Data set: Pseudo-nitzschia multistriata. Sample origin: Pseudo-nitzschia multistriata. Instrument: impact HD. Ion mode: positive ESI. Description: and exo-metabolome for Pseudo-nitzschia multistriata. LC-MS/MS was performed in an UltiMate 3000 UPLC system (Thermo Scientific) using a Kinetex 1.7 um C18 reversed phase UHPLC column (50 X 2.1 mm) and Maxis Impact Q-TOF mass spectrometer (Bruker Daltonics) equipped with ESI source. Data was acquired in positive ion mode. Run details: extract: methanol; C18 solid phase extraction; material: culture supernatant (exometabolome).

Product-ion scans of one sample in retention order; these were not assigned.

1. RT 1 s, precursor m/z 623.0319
large [above 33% of base peak]:
540.0027; 623.0320
medium [8-33%]:
331.9403; 393.9614; 413.9679; 415.9626; 455.9805; 475.9879; 477.9834; 541.0060; 558.0135
small [below 8%]:
289.9260; 290.9105; 351.9471; 353.9443; 457.9764; 478.9813

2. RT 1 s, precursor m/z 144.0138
large [above 33% of base peak]:
111.9825; 112.9901
medium [8-33%]:
125.9999; 144.0142
small [below 8%]:
98.9852; 113.9922; 114.9877

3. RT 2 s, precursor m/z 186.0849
large [above 33% of base peak]:
186.0847
medium [8-33%]:
82.0197; 138.9836
small [below 8%]:
81.0225; 101.9087; 120.9786; 134.9611; 162.9881; 174.9568; 180.9987

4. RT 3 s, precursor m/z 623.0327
large [above 33% of base peak]:
477.9839; 540.0029; 623.0323
medium [8-33%]:
331.9396; 393.9606; 413.9685; 415.9640; 455.9811; 475.9883; 541.0063; 558.0153
small [below 8%]:
287.9298; 289.9267; 351.9481; 353.9431; 395.9572; 457.9785; 478.9807

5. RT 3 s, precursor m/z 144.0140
large [above 33% of base peak]:
112.9903
medium [8-33%]:
111.9822; 126.0007; 144.0145
small [below 8%]:
113.9924

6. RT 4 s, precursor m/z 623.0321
large [above 33% of base peak]:
477.9831; 540.0027; 623.0319
medium [8-33%]:
331.9405; 351.9467; 393.9607; 413.9682; 415.9640; 455.9803; 475.9883; 541.0059; 558.0139
small [below 8%]:
287.9320; 289.9255; 329.9442; 353.9442; 457.9781; 478.9833

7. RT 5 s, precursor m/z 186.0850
large [above 33% of base peak]:
186.0849
medium [8-33%]:
82.0211; 109.0235; 138.9845; 174.9585; 180.9995
small [below 8%]:
83.0038; 91.0107; 120.9684; 126.0030; 162.9897

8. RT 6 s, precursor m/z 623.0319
large [above 33% of base peak]:
477.9839; 540.0026; 558.0143; 623.0320
medium [8-33%]:
331.9396; 351.9480; 393.9608; 413.9677; 415.9629; 455.9809; 475.9872; 541.0056
small [below 8%]:
269.9185; 289.9254; 291.9215; 395.9572; 457.9747

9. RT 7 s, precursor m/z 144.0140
large [above 33% of base peak]:
111.9817; 112.9903
medium [8-33%]:
126.0001; 144.0139
small [below 8%]:
113.9924; 114.9866

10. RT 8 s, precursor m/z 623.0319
large [above 33% of base peak]:
477.9838; 540.0027; 558.0141; 623.0319
medium [8-33%]:
331.9402; 351.9467; 393.9607; 413.9684; 415.9636; 455.9810; 475.9868; 541.0060
small [below 8%]:
289.9261; 291.9226; 353.9438; 457.9765; 478.9837; 559.0157

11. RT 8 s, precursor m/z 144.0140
large [above 33% of base peak]:
112.9902
medium [8-33%]:
111.9825; 113.9946; 126.0005; 144.0142
small [below 8%]:
85.9739; 98.9842

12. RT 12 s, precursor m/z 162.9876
large [above 33% of base peak]:
118.9805; 136.9945
medium [8-33%]:
84.9150; 100.9666; 138.9842; 141.9988; 160.0147
small [below 8%]:
102.9276; 110.9647; 119.9824; 120.9749
